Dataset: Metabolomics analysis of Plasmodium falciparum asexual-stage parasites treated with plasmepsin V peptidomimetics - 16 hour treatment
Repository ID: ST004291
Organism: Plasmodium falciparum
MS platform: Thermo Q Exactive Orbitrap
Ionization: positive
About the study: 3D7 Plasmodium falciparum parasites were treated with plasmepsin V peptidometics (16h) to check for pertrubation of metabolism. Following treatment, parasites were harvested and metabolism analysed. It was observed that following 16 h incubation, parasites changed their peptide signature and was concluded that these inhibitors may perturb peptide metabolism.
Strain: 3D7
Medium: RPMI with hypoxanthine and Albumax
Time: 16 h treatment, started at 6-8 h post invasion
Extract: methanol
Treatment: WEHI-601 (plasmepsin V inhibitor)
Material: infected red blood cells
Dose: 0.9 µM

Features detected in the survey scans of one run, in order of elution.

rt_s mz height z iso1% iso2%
663 599.401 6.3e4 - - -
663 758.819 5.9e4 - - -
663 579.863 5.6e4 - - -
663 299.712 4.7e4 - - -
663 171.101 4.3e4 - - -
664 402.882 1.9e5 - - -
664 130.159 7.0e4 - - -
665 221.092 6.3e4 - - -
665 789.820 5.9e4 - - -
665 1010.764 4.8e4 - - -
665 705.836 4.8e4 - - -
666 632.847 1.7e5 - - -
666 778.827 1.0e5 - - -
666 268.104 9.1e4 - - -
666 413.860 7.3e4 - - -
666 715.187 6.6e4 - - -
667 442.901 6.2e4 - - -
667 157.060 5.4e4 - - -
667 649.990 5.0e4 - - -
667 634.381 3.9e4 - - -
667 791.357 3.6e4 - - -
667 150.106 3.6e4 - - -
668 195.065 5.3e4 - - -
668 601.847 4.9e4 - - -
669 299.986 1.2e5 - - -
669 194.084 1.1e5 - - -
669 590.856 6.5e4 - - -
669 150.075 6.1e4 - - -
669 616.176 5.8e4 - - -
669 707.372 5.6e4 - - -
669 462.849 5.0e4 - - -
669 623.390 4.8e4 - - -
670 104.070 1.6e5 - - -
670 665.381 6.9e4 - - -
670 613.932 5.7e4 - - -
670 467.951 5.0e4 - - -
670 831.810 4.9e4 - - -
670 358.893 4.9e4 - - -
671 230.248 4.1e5 - - -
671 162.112 3.8e5 - - -
671 138.055 3.5e5 1 8 -
671 234.014 1.6e5 - - -
671 174.112 1.2e5 - - -
671 212.936 9.7e4 - - -
671 135.027 8.4e4 - - -
671 760.582 7.3e4 - - -
671 511.914 6.8e4 - - -
672 194.022 1.2e5 - - -
672 405.951 9.7e4 - - -
672 635.914 4.3e4 - - -
672 340.191 3.9e4 - - -
672 193.143 3.7e4 - - -
673 150.071 1.1e5 - - -
673 426.397 4.6e4 - - -
674 134.035 1.1e5 - - -
674 339.979 8.9e4 - - -
674 361.145 6.7e4 - - -
674 102.055 5.3e4 - - -
674 167.034 4.3e4 - - -
675 152.062 6.5e4 - - -
675 170.118 5.8e4 - - -
675 217.068 5.3e4 - - -
675 445.943 3.8e4 - - -
676 172.040 3.8e5 - - -
676 227.079 3.4e5 - - -
676 212.128 9.5e4 - - -
676 114.091 8.0e4 - - -
676 277.089 6.7e4 - - -
676 342.265 6.6e4 - - -
676 383.968 4.9e4 - - -
677 186.112 4.1e5 - - -
677 148.039 5.3e4 - - -
677 212.015 4.9e4 - - -
678 249.061 7.1e4 - - -
678 243.053 6.5e4 - - -
678 259.140 6.3e4 - - -
678 194.048 4.6e4 - - -
678 682.518 4.3e4 - - -
678 355.025 4.1e4 - - -
679 144.081 5.0e4 - - -
679 387.247 3.7e4 - - -
679 234.096 3.1e5 1 6 -
679 358.918 1.2e5 - - -
679 694.847 1.1e5 - - -
679 251.164 8.5e4 - - -
679 212.112 8.1e4 - - -
679 166.975 6.4e4 - - -
679 228.082 5.9e4 - - -
679 151.032 5.1e4 - - -
679 163.075 4.6e4 - - -
680 231.251 7.0e4 - - -
680 133.072 7.0e4 - - -
680 747.829 6.8e4 - - -
680 676.809 5.4e4 - - -
680 340.203 5.2e4 - - -
680 340.193 5.0e4 - - -
681 654.828 8.4e4 - - -
681 212.068 8.1e4 - - -
681 383.217 7.4e4 - - -
681 663.847 6.6e4 - - -
681 277.730 5.1e4 - - -
681 183.065 4.6e4 - - -
681 381.122 4.1e4 - - -
681 289.053 3.6e4 - - -
682 610.864 1.1e5 - - -
682 968.773 6.2e4 - - -
683 456.351 7.3e4 - - -
683 256.079 6.6e4 - - -
684 842.799 6.6e4 - - -
684 155.054 4.8e4 - - -
684 285.241 4.7e4 - - -
685 462.349 7.2e4 - - -
685 705.837 6.8e4 - - -
685 643.838 6.5e4 - - -
685 946.793 4.3e4 - - -
685 592.800 4.1e4 - - -
686 446.845 1.9e5 - - -
686 464.882 1.6e5 - - -
686 716.828 1.4e5 - - -
686 884.792 1.2e5 - - -
686 199.169 7.4e4 - - -
686 674.837 6.3e4 - - -
686 658.773 5.8e4 - - -
686 329.005 5.6e4 - - -
686 1030.773 5.3e4 - - -
686 280.162 5.3e4 - - -
686 172.097 4.5e4 - - -
686 175.071 4.0e4 - - -
687 205.118 3.2e5 1 6 8
687 223.096 1.8e5 - - -
687 212.128 1.2e5 - - -
687 252.928 1.2e5 - - -
687 215.094 8.6e4 - - -
687 212.056 8.1e4 - - -
687 650.171 5.1e4 - - -
687 537.873 4.9e4 - - -
687 340.326 4.8e4 - - -
687 172.116 4.2e4 - - -
687 215.139 4.1e4 - - -
688 570.846 7.8e4 - - -
689 486.867 1.1e5 - - -
689 173.128 4.9e4 - - -
689 326.279 4.0e4 - - -
690 340.881 2.9e5 - - -
690 526.883 2.5e5 - - -
690 127.050 1.0e5 - - -
690 424.864 8.0e4 - - -
690 413.860 7.7e4 - - -
690 274.935 5.1e4 - - -
690 822.792 4.6e4 - - -
690 165.055 4.6e4 - - -
691 380.900 1.8e5 - - -
692 831.810 5.2e4 - - -
693 274.910 3.6e5 - - -
693 486.836 8.3e4 - - -
693 212.936 8.2e4 - - -
693 621.855 7.5e4 - - -
693 685.827 6.6e4 - - -
693 213.123 6.6e4 - - -
693 590.855 5.6e4 - - -
694 246.092 2.6e5 - - -
694 296.918 2.6e5 - - -
694 552.810 8.8e4 - - -
694 789.819 7.5e4 - - -
694 327.008 5.8e4 - - -
694 304.601 4.8e4 - - -
694 727.819 4.2e4 - - -
694 212.176 3.6e4 - - -
695 318.899 2.8e5 - - -
695 548.866 1.7e5 - - -
695 674.836 5.3e4 - - -
695 102.128 3.7e4 - - -
696 154.134 2.3e5 - - -
696 220.106 9.7e4 - - -
696 579.864 6.0e4 - - -
696 738.809 4.8e4 - - -
696 1052.756 4.5e4 - - -
696 185.042 4.0e4 - - -
697 393.311 5.3e4 - - -
697 342.265 4.9e4 - - -
698 160.133 8.0e4 - - -
699 300.204 1.0e5 - - -
699 349.134 4.2e4 - - -
699 231.185 4.0e4 - - -
700 95.060 6.0e4 - - -
700 151.032 4.6e4 - - -
700 230.139 4.1e4 - - -
700 249.157 3.9e4 - - -
701 191.102 1.7e5 - - -
701 413.790 8.9e4 - - -
701 787.666 4.4e4 - - -
701 316.096 4.4e4 - - -
702 352.117 6.0e4 - - -
702 296.051 5.7e4 - - -
703 168.065 9.8e4 - - -
703 131.118 4.3e4 - - -
703 142.086 4.1e4 - - -
703 212.173 3.7e4 - - -
704 435.329 4.2e4 - - -
706 144.065 8.1e4 - - -
706 362.085 5.0e4 - - -
706 195.065 5.0e4 - - -
706 212.012 4.2e4 - - -
706 224.101 3.6e4 - - -
707 250.188 6.9e4 - - -
707 173.042 4.9e4 - - -
707 308.886 4.2e4 - - -
707 374.857 4.0e4 - - -
708 212.068 7.8e4 - - -
709 144.102 1.1e5 - - -
709 267.155 1.1e5 - - -
709 202.921 7.7e4 - - -
709 173.081 6.9e4 - - -
709 230.113 5.6e4 - - -
709 462.850 4.6e4 - - -
709 206.092 4.4e4 - - -
710 212.128 1.2e5 - - -
710 340.326 7.0e4 - - -
710 340.204 4.7e4 - - -
711 362.022 5.6e4 - - -
711 199.169 5.6e4 - - -
711 285.241 4.9e4 - - -
711 227.151 4.8e4 - - -
711 302.898 4.0e4 - - -
712 130.090 5.1e4 - - -
712 340.041 4.6e4 - - -
713 151.096 6.2e4 - - -
713 192.123 5.3e4 - - -
713 162.076 5.1e4 - - -
713 152.068 4.9e4 - - -
713 374.857 4.4e4 - - -
714 148.097 6.2e4 - - -
714 497.338 5.1e4 - - -
714 142.086 4.1e4 - - -
714 412.795 3.9e4 - - -
714 387.248 3.9e4 - - -
715 260.053 3.5e5 - - -
715 465.168 2.7e5 1 22 -
715 126.055 1.5e5 - - -
715 212.056 1.2e5 - - -
715 218.112 7.7e4 - - -
715 351.175 6.5e4 - - -
715 128.070 6.1e4 - - -
715 302.565 5.8e4 - - -
715 277.082 5.4e4 - - -
716 227.114 1.7e5 - - -
716 178.107 1.4e5 - - -
716 340.179 8.0e4 - - -
716 251.164 7.5e4 - - -
716 88.076 7.1e4 - - -
716 341.173 5.3e4 - - -
716 261.119 3.7e4 - - -
716 169.086 3.5e4 - - -
717 212.176 6.1e4 - - -
717 393.311 4.9e4 - - -
717 424.024 4.5e4 - - -
719 146.081 3.0e5 - - -
719 455.166 1.6e5 1 16 -
719 130.966 7.7e4 - - -
719 239.127 5.5e4 - - -
719 186.124 5.0e4 - - -
719 100.075 3.7e4 - - -
720 330.014 7.5e4 - - -
720 230.158 4.6e4 - - -
720 118.094 4.5e4 - - -
720 246.083 4.3e4 - - -
720 213.177 3.7e4 - - -
721 373.978 1.2e5 - - -
721 212.061 1.2e5 - - -
721 152.057 7.3e4 - - -
721 581.961 5.9e4 - - -
721 238.071 4.8e4 - - -
722 637.039 5.0e4 - - -
723 351.996 7.0e4 - - -
723 246.108 6.3e4 - - -
723 283.128 5.3e4 - - -
723 682.517 4.9e4 - - -
724 413.789 9.0e4 - - -
724 235.165 7.3e4 - - -
724 392.287 6.0e4 - - -
724 119.083 4.2e4 - - -
725 339.176 2.2e5 - - -
725 229.181 1.1e5 - - -
725 257.149 7.0e4 - - -
725 223.074 5.6e4 - - -
726 329.174 1.3e5 - - -
727 301.111 1.1e5 - - -
727 276.196 9.6e4 - - -
727 100.112 8.8e4 - - -
727 373.138 6.9e4 - - -
727 341.103 6.1e4 - - -
727 407.075 5.9e4 - - -
727 413.971 5.9e4 - - -
727 158.154 5.7e4 - - -
727 301.989 5.1e4 - - -
727 217.154 4.3e4 - - -
727 362.079 3.9e4 - - -
728 192.087 8.0e4 - - -
728 285.241 7.9e4 - - -
728 385.092 5.5e4 - - -
728 479.942 5.5e4 - - -
728 402.143 5.3e4 - - -
729 202.043 2.8e5 - - -
729 212.087 2.5e5 - - -
729 268.014 2.3e5 - - -
729 242.158 1.7e5 - - -
729 308.007 9.5e4 - - -
729 145.097 5.4e4 - - -
729 435.334 4.4e4 - - -
730 178.071 2.9e5 - - -
730 162.050 2.3e5 - - -
730 196.081 2.0e5 - - -
730 179.106 1.8e5 - - -
730 212.079 1.6e5 - - -
730 400.243 8.2e4 - - -
730 251.164 7.5e4 - - -
730 212.068 7.1e4 - - -
730 435.978 7.0e4 - - -
730 161.044 5.7e4 - - -
730 177.055 4.9e4 - - -
730 294.206 4.8e4 - - -
730 340.204 4.0e4 - - -
731 216.123 3.0e5 - - -
731 247.128 1.7e5 - - -
731 195.121 1.5e5 - - -
731 183.026 6.8e4 - - -
731 183.065 5.8e4 - - -
731 212.017 5.4e4 - - -
731 476.328 5.3e4 - - -
732 253.129 1.4e5 - - -
732 100.112 1.1e5 - - -
732 201.037 9.3e4 - - -
732 249.205 4.2e4 - - -
733 223.019 1.1e5 - - -
733 329.004 6.0e4 - - -
733 445.164 5.9e4 - - -
733 205.068 5.8e4 - - -
735 337.160 2.3e5 - - -
735 212.033 7.4e4 - - -
735 348.772 6.0e4 - - -
735 189.073 5.7e4 - - -
736 160.097 3.9e5 - - -
736 116.054 2.0e5 - - -
736 116.102 1.3e5 - - -
736 340.302 1.1e5 - - -
736 472.376 8.9e4 - - -
736 147.113 7.0e4 - - -
737 116.086 3.0e5 - - -
737 116.057 2.8e5 - - -
737 245.186 1.3e5 - - -
737 199.060 7.3e4 - - -
737 234.095 3.8e4 - - -
738 200.027 1.5e5 - - -
738 100.112 1.3e5 - - -
739 116.084 3.7e5 - - -
739 116.060 2.7e5 - - -
739 118.074 2.3e5 - - -
739 300.098 1.0e5 - - -
739 265.998 8.5e4 - - -
739 281.113 8.4e4 - - -
739 462.349 8.2e4 - - -
739 151.096 7.6e4 - - -
739 599.401 6.8e4 - - -
739 371.963 6.2e4 - - -
740 231.134 3.0e5 - - -
740 154.026 1.0e5 - - -
740 351.751 8.3e4 - - -
740 407.166 6.4e4 - - -
741 224.128 2.2e5 - - -
741 160.034 1.5e5 - - -
741 679.449 3.8e4 - - -
742 315.087 6.9e4 - - -
742 212.122 6.8e4 - - -
742 336.066 6.7e4 - - -
742 222.112 6.3e4 - - -
742 338.162 6.2e4 - - -
743 117.068 2.1e5 - - -
743 342.238 1.2e5 - - -
743 190.107 5.7e4 - - -
744 143.081 4.1e5 - - -
744 161.096 1.3e5 - - -
745 235.117 1.1e5 - - -
745 300.204 8.0e4 - - -
745 268.893 7.9e4 - - -
745 340.041 5.3e4 - - -
745 357.282 8.7e4 - - -
745 340.203 5.8e4 - - -
745 158.092 5.5e4 - - -
745 444.207 4.8e4 - - -
746 314.084 3.2e5 - - -
746 238.092 1.2e5 - - -
746 227.139 4.8e4 - - -
746 393.311 4.2e4 - - -
746 814.684 4.2e4 - - -
747 256.059 1.2e5 - - -
747 218.112 9.8e4 - - -
747 162.929 9.6e4 - - -
747 294.206 5.3e4 - - -
748 236.180 4.4e4 - - -
749 340.225 1.0e5 - - -
